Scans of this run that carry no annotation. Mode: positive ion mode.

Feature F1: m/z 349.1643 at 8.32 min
major, 40-100%: 349.1629
moderate, 10-40%: 123.0806; 211.1119; 215.1067; 229.1222; 243.1378; 257.1169; 257.1530; 271.1323; 289.1432; 303.1587; 317.1385; 331.1531; 331.1903

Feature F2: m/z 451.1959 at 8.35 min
major, 40-100%: 451.2018
moderate, 10-40%: 295.1323; 299.1272; 313.1429; 341.1378; 359.1486; 373.1644; 401.1560; 419.1700; 433.1792
minor, 0-10%: 107.0858; 327.1586; 355.1530; 391.1762

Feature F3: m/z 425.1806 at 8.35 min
major, 40-100%: 425.1784
moderate, 10-40%: 227.1070; 245.1170; 269.1176; 273.1129; 287.1281; 301.1439; 315.1231; 315.1599; 329.1386; 333.1340; 347.1494; 365.1607; 393.1508

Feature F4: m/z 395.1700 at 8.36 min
major, 40-100%: 107.0858; 247.1691; 395.1678
moderate, 10-40%: 133.1011; 229.1223; 257.1171; 271.1327; 275.1278; 299.1638; 303.1227; 317.1384; 335.1490; 345.1704; 363.1436

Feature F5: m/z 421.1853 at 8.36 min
major, 40-100%: 421.1836
moderate, 10-40%: 255.1379; 269.1169; 283.1326; 297.1482; 311.1275; 325.1429; 329.1384; 343.1540; 371.1487; 389.1595; 403.1742
minor, 0-10%: 301.1431; 361.1645

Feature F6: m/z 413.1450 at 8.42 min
major, 40-100%: 145.0860; 229.0607; 243.1016; 270.1235; 275.1278; 303.1225; 336.0980; 413.1454
moderate, 10-40%: 173.0961; 201.0913; 215.1066; 257.1172; 335.1499; 363.1420

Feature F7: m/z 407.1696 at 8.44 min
major, 40-100%: 407.1671
moderate, 10-40%: 241.1223; 269.1169; 283.1324; 301.1432; 315.1221; 315.1589; 329.1377; 329.1748; 347.1487; 357.1702; 375.1431; 375.1815; 389.1958

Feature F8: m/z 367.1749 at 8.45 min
major, 40-100%: 215.1066; 229.1221; 247.1326; 257.1166; 275.1275; 289.1428; 307.1537; 317.1381; 335.1483; 349.1639; 367.1732
moderate, 10-40%: 187.1116; 243.1377; 271.1325

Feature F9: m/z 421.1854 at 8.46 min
major, 40-100%: 421.1832
moderate, 10-40%: 255.1375; 283.1324; 297.1484; 325.1430; 329.1380; 343.1535; 389.1566; 403.1701
minor, 0-10%: 105.0703; 269.1169; 301.1431; 361.1650; 371.1461

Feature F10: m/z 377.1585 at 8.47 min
major, 40-100%: 377.1568
moderate, 10-40%: 176.0374; 192.1384; 257.1169; 271.1329; 285.1120; 285.1483; 299.1277; 299.1635; 317.1378; 327.1592; 345.1325; 345.1702; 359.1856

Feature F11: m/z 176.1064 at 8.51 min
major, 40-100%: 176.1066
moderate, 10-40%: 116.0169
minor, 0-10%: 91.0550; 107.0492; 120.0809; 125.0023; 135.0443; 148.0748

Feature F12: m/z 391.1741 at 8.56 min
major, 40-100%: 391.1732
moderate, 10-40%: 123.0807; 225.1273; 253.1225; 267.1377; 271.1330; 285.1488; 299.1277; 313.1432; 313.1797; 331.1539; 359.1486; 373.1637; 373.2016

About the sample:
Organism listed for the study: Microbiota
MS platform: Q Exactive
Material: coral reef dissolved organic matter
Method: Q Exactive
Data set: 190325 TX CU18 MCSMAC MeOH H20 FA
